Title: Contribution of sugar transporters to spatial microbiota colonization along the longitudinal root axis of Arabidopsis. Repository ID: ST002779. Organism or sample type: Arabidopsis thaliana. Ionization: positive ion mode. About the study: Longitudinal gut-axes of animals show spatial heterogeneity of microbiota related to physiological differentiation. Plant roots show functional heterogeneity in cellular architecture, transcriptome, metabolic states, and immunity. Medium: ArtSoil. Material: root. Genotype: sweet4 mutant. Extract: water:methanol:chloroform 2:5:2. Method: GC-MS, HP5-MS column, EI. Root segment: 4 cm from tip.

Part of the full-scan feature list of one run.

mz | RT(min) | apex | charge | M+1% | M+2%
191.0 | 9.99 | 4.9e3 | 1 | 20 | 17
443.1 | 9.99 | 3.9e3 | 1 | 45 | -
267.0 | 10.00 | 6.9e3 | 1 | 28 | 22
204.0 | 10.00 | 1.8e3 | - | - | -
239.0 | 10.00 | 3.6e3 | 1 | 24 | 12
254.0 | 10.00 | 2.5e3 | - | - | -
146.1 | 10.01 | 3.6e3 | - | - | -
145.1 | 10.03 | 1.3e4 | - | - | -
72.1 | 10.03 | 1.0e4 | - | - | -
114.1 | 10.03 | 7.4e3 | - | - | -
128.1 | 10.03 | 5.7e3 | - | - | -
111.1 | 10.03 | 4.7e3 | - | - | -
103.0 | 10.03 | 4.4e3 | - | - | -
303.1 | 10.03 | 2.3e3 | 1 | 28 | -
95.0 | 10.03 | 2.2e3 | - | - | -
143.1 | 10.04 | 5.2e3 | - | - | -
219.0 | 10.04 | 2.2e3 | - | - | -
181.0 | 10.06 | 2.6e3 | - | - | -
139.0 | 10.06 | 2.4e3 | - | - | -
337.1 | 10.06 | 2.1e3 | 1 | 36 | -
102.0 | 10.06 | 3.0e3 | - | - | -
156.0 | 10.06 | 1.8e3 | - | - | -
220.1 | 10.07 | 1.1e4 | 1 | 25 | 13
275.1 | 10.07 | 2.3e3 | 1 | 23 | -
154.1 | 10.07 | 2.9e3 | - | - | -
129.1 | 10.08 | 7.1e3 | - | - | -
83.0 | 10.08 | 2.3e3 | - | - | -
143.1 | 10.08 | 4.8e3 | - | - | -
159.0 | 10.08 | 3.7e3 | - | - | -
141.1 | 10.08 | 4.1e3 | - | - | -
104.0 | 10.08 | 2.1e3 | - | - | -
217.0 | 10.10 | 1.9e3 | - | - | -
143.0 | 10.13 | 3.5e3 | - | - | -
141.0 | 10.13 | 2.4e3 | - | - | -
159.0 | 10.13 | 1.7e3 | - | - | -
129.0 | 10.14 | 2.1e3 | - | - | -
219.1 | 10.14 | 2.8e3 | - | - | -
103.0 | 10.15 | 4.9e3 | - | - | -
85.1 | 10.15 | 4.3e3 | - | - | -
99.0 | 10.15 | 2.0e3 | - | - | -
114.1 | 10.17 | 5.8e3 | - | - | -
373.1 | 10.20 | 8.3e3 | 1 | 30 | 21
129.0 | 10.21 | 2.5e3 | - | - | -
140.0 | 10.21 | 1.8e3 | - | - | -
185.1 | 10.21 | 1.9e3 | - | - | -
117.0 | 10.22 | 8.1e3 | - | - | -
116.1 | 10.22 | 7.3e3 | - | - | -
130.0 | 10.22 | 1.2e4 | - | - | -
245.0 | 10.22 | 4.0e3 | 1 | 20 | 9
234.0 | 10.22 | 2.0e3 | - | - | -
118.0 | 10.22 | 1.7e3 | - | - | -
102.1 | 10.24 | 5.2e3 | - | - | -
100.0 | 10.24 | 2.2e3 | - | - | -
214.1 | 10.24 | 1.7e3 | - | - | -
125.0 | 10.24 | 3.1e3 | - | - | -
218.0 | 10.25 | 3.8e3 | 1 | 27 | -
162.0 | 10.25 | 2.1e3 | - | - | -
228.0 | 10.27 | 3.5e3 | 1 | 25 | -
189.1 | 10.28 | 2.1e3 | - | - | -
174.1 | 10.29 | 1.1e4 | 1 | 20 | 11
248.1 | 10.29 | 1.0e4 | 1 | 28 | 16
290.1 | 10.29 | 3.6e3 | 1 | 26 | 17
86.0 | 10.29 | 2.4e3 | - | - | -
257.1 | 10.32 | 1.7e3 | - | - | -
129.1 | 10.33 | 2.8e3 | - | - | -
185.1 | 10.33 | 2.0e3 | - | - | -
350.1 | 10.36 | 2.2e3 | 1 | 27 | -
142.1 | 10.37 | 2.5e3 | - | - | -
129.0 | 10.39 | 2.7e3 | - | - | -
185.1 | 10.39 | 1.7e3 | - | - | -
257.1 | 10.44 | 3.6e3 | - | - | -
142.0 | 10.44 | 4.7e3 | - | - | -
243.1 | 10.46 | 1.2e4 | 1 | 22 | 13
117.0 | 10.51 | 5.6e3 | - | - | -
229.1 | 10.51 | 7.2e3 | 1 | 18 | 13
132.0 | 10.51 | 2.6e3 | - | - | -
83.0 | 10.51 | 1.8e3 | - | - | -
218.1 | 10.53 | 4.3e3 | - | - | -
142.1 | 10.54 | 3.8e3 | - | - | -
113.0 | 10.54 | 1.7e3 | - | - | -
71.1 | 10.55 | 8.1e3 | - | - | -
85.1 | 10.55 | 5.8e3 | - | - | -
99.1 | 10.55 | 2.4e3 | - | - | -
84.0 | 10.55 | 1.7e3 | - | - | -
113.0 | 10.55 | 2.2e3 | - | - | -
283.1 | 10.57 | 6.7e3 | 1 | 28 | 16
171.0 | 10.57 | 1.9e3 | - | - | -
224.1 | 10.57 | 1.0e4 | 1 | 17 | 9
352.1 | 10.57 | 2.9e3 | 1 | 29 | 12
82.0 | 10.57 | 2.1e3 | - | - | -
337.1 | 10.58 | 3.8e3 | 1 | 26 | 15
70.0 | 10.58 | 3.1e3 | - | - | -
111.0 | 10.58 | 2.0e3 | - | - | -
129.0 | 10.58 | 6.4e3 | - | - | -
157.0 | 10.58 | 5.1e3 | 1 | 16 | -
83.0 | 10.58 | 2.3e3 | - | - | -
252.0 | 10.60 | 3.4e3 | - | - | -
128.0 | 10.60 | 3.0e3 | - | - | -
209.0 | 10.60 | 2.3e3 | - | - | -
115.0 | 10.60 | 2.1e3 | - | - | -
